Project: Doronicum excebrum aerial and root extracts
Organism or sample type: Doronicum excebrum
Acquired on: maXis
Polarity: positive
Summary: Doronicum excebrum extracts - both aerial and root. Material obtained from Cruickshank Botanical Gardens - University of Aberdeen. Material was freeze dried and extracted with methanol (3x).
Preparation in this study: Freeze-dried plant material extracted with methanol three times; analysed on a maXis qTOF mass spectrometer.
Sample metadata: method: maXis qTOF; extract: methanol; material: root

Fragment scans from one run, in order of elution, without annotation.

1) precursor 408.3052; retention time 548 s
107.966 <132>, 108.041 <91>, 132.986 <156>, 135.002 <889>, 136.073 <135>,
138.051 <74>, 150.089 <135>, 158.964 <177>, 164.102 <81>, 165.018 <320>,
173.096 <121>, 178.120 <179>, 184.890 <155>, 192.136 <159>, 206.152 <227>,
216.922 <140>, 221.174 <183>, 236.162 <346>, 248.162 <77>, 250.177 <999>,
251.181 <144>, 266.172 <292>, 339.157 <328>, 355.228 <104>, 360.324 <386>,
361.326 <174>, 405.174 <174>, 406.329 <526>

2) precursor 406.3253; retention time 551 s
107.967 <24>, 118.972 <18>, 132.987 <40>, 135.003 <241>, 136.073 <29>,
138.052 <20>, 158.962 <15>, 165.018 <42>, 178.122 <14>, 184.888 <39>,
195.124 <15>, 200.951 <16>, 202.973 <14>, 206.152 <34>, 216.921 <17>,
220.167 <16>, 221.175 <23>, 236.162 <39>, 250.179 <109>, 251.179 <17>,
267.096 <43>, 291.048 <15>, 339.158 <33>, 340.159 <23>, 360.323 <573>,
361.326 <114>, 403.246 <16>, 406.329 <999>

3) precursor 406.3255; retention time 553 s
107.967 <7>, 115.964 <6>, 132.986 <25>, 135.002 <87>, 150.090 <6>,
158.963 <19>, 178.119 <11>, 184.890 <22>, 216.923 <10>, 226.956 <8>,
236.161 <16>, 250.179 <19>, 252.875 <7>, 267.098 <20>, 268.854 <8>,
269.866 <8>, 270.977 <8>, 327.225 <7>, 339.156 <16>, 360.323 <633>,
361.327 <138>, 362.330 <20>, 403.094 <10>, 406.329 <999>

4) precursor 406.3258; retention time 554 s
95.067 <6>, 107.966 <14>, 132.987 <23>, 135.003 <108>, 136.004 <7>,
158.964 <26>, 178.121 <15>, 185.888 <7>, 200.861 <9>, 203.065 <9>,
204.959 <7>, 206.895 <7>, 216.923 <10>, 218.921 <8>, 236.164 <11>,
250.177 <10>, 267.098 <9>, 268.962 <6>, 269.869 <13>, 270.979 <14>,
339.159 <24>, 360.324 <639>, 361.326 <152>, 362.331 <12>, 403.248 <7>,
403.265 <7>, 406.329 <999>

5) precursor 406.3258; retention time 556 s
105.069 <7>, 107.967 <8>, 132.987 <28>, 135.002 <89>, 158.965 <8>,
164.104 <6>, 184.889 <19>, 187.945 <6>, 200.862 <12>, 202.990 <7>,
206.151 <7>, 212.037 <6>, 216.095 <7>, 216.923 <8>, 252.877 <8>,
254.942 <6>, 269.866 <8>, 270.976 <23>, 291.044 <9>, 291.889 <8>,
339.156 <15>, 340.164 <11>, 360.324 <531>, 361.326 <95>, 362.330 <20>,
403.225 <6>, 403.309 <7>, 406.329 <999>

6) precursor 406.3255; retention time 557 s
107.965 <19>, 129.988 <15>, 132.988 <36>, 135.003 <133>, 136.006 <9>,
158.963 <38>, 170.995 <9>, 184.889 <31>, 184.980 <13>, 192.023 <9>,
195.121 <11>, 200.862 <11>, 202.861 <10>, 202.993 <9>, 218.922 <10>,
250.176 <21>, 251.049 <15>, 252.874 <24>, 267.098 <21>, 269.070 <10>,
269.867 <15>, 270.976 <33>, 339.158 <31>, 360.324 <533>, 361.328 <121>,
362.333 <14>, 403.190 <9>, 406.329 <999>

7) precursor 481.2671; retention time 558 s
107.967 <37>, 128.954 <58>, 133.085 <31>, 135.002 <39>, 140.068 <61>,
158.964 <182>, 177.110 <32>, 182.894 <36>, 184.889 <102>, 195.123 <34>,
216.922 <299>, 218.918 <85>, 226.951 <172>, 275.928 <34>, 296.904 <39>,
407.199 <130>, 408.203 <31>, 448.274 <999>, 449.277 <256>, 450.278 <41>,
451.274 <31>, 461.428 <60>, 477.197 <34>, 478.204 <33>, 478.334 <33>,
479.278 <72>, 479.311 <31>, 481.270 <198>

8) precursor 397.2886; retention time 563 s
107.048 <10>, 107.966 <40>, 123.942 <13>, 128.953 <14>, 129.986 <9>,
132.987 <9>, 135.003 <44>, 147.117 <8>, 158.967 <24>, 163.113 <10>,
184.889 <27>, 190.044 <10>, 200.862 <8>, 203.144 <9>, 218.920 <10>,
219.176 <19>, 226.953 <7>, 242.847 <11>, 242.924 <8>, 336.892 <7>,
339.155 <10>, 349.232 <11>, 381.274 <9>, 394.256 <27>, 395.220 <10>,
395.241 <9>, 395.262 <15>, 397.293 <999>

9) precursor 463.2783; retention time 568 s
95.085 <34>, 96.077 <24>, 107.967 <61>, 120.988 <51>, 123.939 <25>,
128.953 <32>, 132.987 <33>, 135.002 <80>, 136.003 <22>, 158.964 <140>,
184.890 <119>, 189.052 <25>, 216.922 <22>, 226.952 <171>, 242.925 <25>,
243.942 <39>, 256.963 <45>, 270.979 <22>, 310.836 <22>, 339.154 <25>,
346.785 <23>, 363.196 <41>, 378.216 <25>, 397.293 <26>, 408.201 <25>,
408.252 <22>, 432.303 <28>, 463.282 <999>

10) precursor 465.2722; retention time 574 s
107.967 <124>, 123.940 <137>, 128.953 <244>, 129.987 <107>, 132.987 <172>,
135.003 <703>, 158.964 <547>, 184.889 <164>, 191.029 <83>, 200.950 <103>,
216.922 <111>, 217.124 <87>, 226.952 <666>, 242.926 <106>, 243.943 <313>,
260.949 <97>, 265.960 <106>, 270.978 <270>, 310.837 <97>, 407.218 <86>,
408.205 <593>, 409.210 <279>, 410.205 <186>, 432.306 <82>, 461.306 <107>,
463.283 <584>, 463.353 <96>, 465.278 <999>

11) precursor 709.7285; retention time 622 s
106.950 <86>, 107.967 <177>, 135.002 <90>, 158.964 <891>, 162.998 <92>,
174.938 <69>, 184.889 <59>, 216.923 <102>, 218.920 <58>, 226.952 <999>,
242.927 <117>, 243.942 <75>, 352.898 <72>, 362.927 <174>, 378.901 <73>,
420.886 <80>, 430.913 <166>, 436.858 <82>, 437.875 <101>, 438.854 <60>,
447.904 <67>, 496.327 <87>, 525.350 <70>, 641.434 <62>, 702.861 <58>,
707.169 <95>, 708.172 <61>, 709.734 <596>

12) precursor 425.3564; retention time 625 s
107.968 <7>, 135.003 <16>, 150.977 <6>, 158.964 <47>, 162.999 <9>,
184.888 <16>, 216.923 <22>, 217.925 <16>, 218.920 <143>, 219.924 <7>,
226.951 <113>, 227.955 <11>, 228.956 <6>, 242.849 <7>, 243.943 <5>,
291.044 <11>, 314.184 <8>, 357.149 <9>, 423.273 <5>, 423.325 <7>,
425.360 <999>
